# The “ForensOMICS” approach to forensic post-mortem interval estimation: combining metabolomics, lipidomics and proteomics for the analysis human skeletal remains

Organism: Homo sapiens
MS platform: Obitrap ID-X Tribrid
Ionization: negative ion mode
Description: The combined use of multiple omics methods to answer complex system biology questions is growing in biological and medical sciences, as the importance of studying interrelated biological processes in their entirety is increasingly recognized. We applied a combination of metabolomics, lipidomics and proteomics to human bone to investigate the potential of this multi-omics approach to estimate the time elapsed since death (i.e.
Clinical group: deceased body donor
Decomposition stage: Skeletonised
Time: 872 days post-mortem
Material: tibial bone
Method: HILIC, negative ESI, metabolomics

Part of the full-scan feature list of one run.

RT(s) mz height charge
102 400.215 9.4e4 -
102 438.284 9.3e4 -
102 412.218 9.1e4 -
102 426.249 8.8e4 -
102 469.240 8.5e4 -
102 408.237 8.3e4 -
102 376.233 7.9e4 -
102 352.219 7.8e4 -
102 538.373 7.6e4 -
102 665.438 7.4e4 -
102 506.987 6.9e4 -
102 370.230 6.6e4 -
102 554.404 6.4e4 -
102 504.297 6.2e4 -
102 458.986 5.6e4 -
102 440.227 5.2e4 -
103 404.245 1.8e5 -
103 399.235 1.7e5 -
103 383.223 1.6e5 -
103 392.975 1.3e5 -
103 424.234 1.2e5 -
103 399.290 1.1e5 -
103 373.238 1.0e5 -
103 352.248 9.8e4 -
103 803.068 9.6e4 -
103 399.220 7.3e4 -
103 460.269 6.7e4 -
103 395.259 6.4e4 -
104 651.462 2.4e5 -
104 371.223 1.9e5 -
104 511.362 1.8e5 -
104 425.232 1.2e5 -
104 366.263 1.1e5 -
104 456.971 9.7e4 -
104 427.268 9.0e4 -
104 405.247 8.7e4 -
104 382.257 8.4e4 -
104 432.273 8.3e4 -
104 431.225 7.6e4 -
104 468.968 7.5e4 -
104 455.226 6.2e4 -
104 454.315 6.0e4 -
104 495.331 2.5e5 -
104 665.460 2.2e5 -
104 485.346 2.1e5 -
104 562.955 1.9e5 -
104 396.274 1.9e5 -
104 452.300 1.6e5 -
104 368.279 1.5e5 -
104 458.290 1.4e5 -
104 443.299 1.3e5 -
104 664.063 1.3e5 -
104 607.420 1.1e5 -
104 568.420 1.1e5 -
104 497.272 1.1e5 -
104 543.388 9.9e4 -
104 535.019 9.5e4 -
104 384.273 9.4e4 -
104 631.435 9.2e4 -
104 398.238 9.0e4 -
104 476.300 8.7e4 -
104 475.269 8.2e4 -
104 428.299 8.1e4 -
104 447.273 7.6e4 -
104 444.274 7.3e4 -
104 508.329 7.3e4 -
104 403.248 7.1e4 -
104 492.332 7.0e4 -
104 425.251 7.0e4 -
105 410.289 2.7e5 -
105 360.225 1.5e5 -
105 509.346 1.3e5 -
105 415.286 1.3e5 -
105 393.188 8.5e4 -
105 424.305 2.8e5 -
105 394.294 2.8e5 -
105 523.362 2.4e5 -
105 669.492 2.4e5 1
105 635.468 2.3e5 -
105 405.263 2.1e5 -
105 412.305 2.1e5 -
105 408.274 1.8e5 -
105 392.279 1.7e5 -
105 701.518 1.7e5 -
105 426.234 1.4e5 -
105 525.378 1.2e5 -
105 463.324 1.1e5 -
105 594.406 1.1e5 -
105 409.257 9.9e4 -
105 459.257 9.6e4 -
105 469.352 9.6e4 -
105 364.256 9.6e4 -
105 496.363 8.5e4 -
105 473.273 8.2e4 -
105 369.177 8.0e4 -
105 416.278 7.6e4 -
105 424.218 7.6e4 -
105 376.247 7.4e4 -
105 431.279 7.3e4 -
105 641.410 6.0e4 -
105 375.273 5.0e4 -
106 487.362 2.1e5 1
106 440.280 9.1e4 -
106 410.202 7.8e4 -
106 523.287 7.3e4 -
106 382.244 7.3e4 -
106 789.148 6.6e4 -
106 656.883 2.7e5 -
106 552.361 2.3e5 -
106 406.294 1.3e5 -
106 833.577 1.2e5 -
106 376.269 1.2e5 -
106 380.279 1.1e5 -
106 351.252 1.1e5 -
106 615.443 1.1e5 -
106 483.256 6.8e4 -
106 426.264 6.4e4 -
106 521.271 5.6e4 -
107 643.417 2.2e5 -
107 439.266 1.9e5 -
107 439.304 1.8e5 -
107 455.261 1.6e5 -
107 709.449 1.5e5 -
107 427.323 1.5e5 -
107 618.436 1.5e5 -
107 724.870 1.3e5 -
107 569.404 1.2e5 -
107 441.283 1.1e5 -
107 787.133 1.1e5 -
107 672.857 1.1e5 -
107 457.278 9.6e4 -
107 599.340 9.3e4 -
107 667.476 9.2e4 -
107 461.289 8.8e4 -
107 479.299 7.3e4 -
107 411.199 5.6e4 -
107 413.289 2.5e5 -
107 395.203 2.1e5 -
107 771.137 2.1e5 -
107 557.155 2.0e5 -
107 604.870 2.0e5 -
107 577.408 1.8e5 1
107 683.508 1.8e5 1
107 381.280 1.7e5 -
107 593.403 1.6e5 -
107 602.410 1.5e5 -
107 687.404 1.4e5 -
107 549.341 1.2e5 -
107 839.124 1.1e5 -
107 571.419 1.1e5 -
107 438.320 9.9e4 -
107 422.289 8.1e4 -
107 553.336 8.0e4 -
107 551.319 6.7e4 -
108 651.158 2.5e5 -
108 513.017 2.5e5 -
108 601.407 2.2e5 -
108 583.347 2.0e5 1
108 719.146 1.8e5 -
108 610.358 1.5e5 -
108 460.305 1.4e5 -
108 596.422 1.4e5 -
108 594.363 1.3e5 -
108 382.295 1.3e5 -
108 599.145 1.1e5 -
108 969.373 9.6e4 -
108 721.485 6.1e4 -
108 391.196 5.3e4 -
109 536.882 1.9e5 -
109 444.310 1.8e5 -
109 363.234 1.7e5 -
109 699.502 1.5e5 -
109 445.180 1.3e5 -
109 669.434 1.2e5 -
109 395.278 1.1e5 -
109 396.186 1.1e5 -
109 555.424 1.1e5 -
109 644.421 9.0e4 -
109 667.131 9.0e4 -
109 378.299 7.8e4 -
109 632.414 6.8e4 -
109 400.907 2.8e5 -
109 468.895 2.7e5 -
109 453.320 2.7e5 -
109 713.420 2.2e5 1
109 589.413 2.1e5 -
109 695.409 2.1e5 -
109 497.173 2.1e5 -
109 408.310 1.9e5 -
109 478.315 1.7e5 -
109 407.220 1.6e5 -
109 833.400 1.6e5 1
109 669.384 1.2e5 -
109 536.366 1.2e5 -
109 365.139 1.1e5 -
109 758.585 9.2e4 -
109 505.142 9.1e4 -
109 901.386 8.4e4 -
109 885.392 8.3e4 -
110 617.457 2.6e5 -
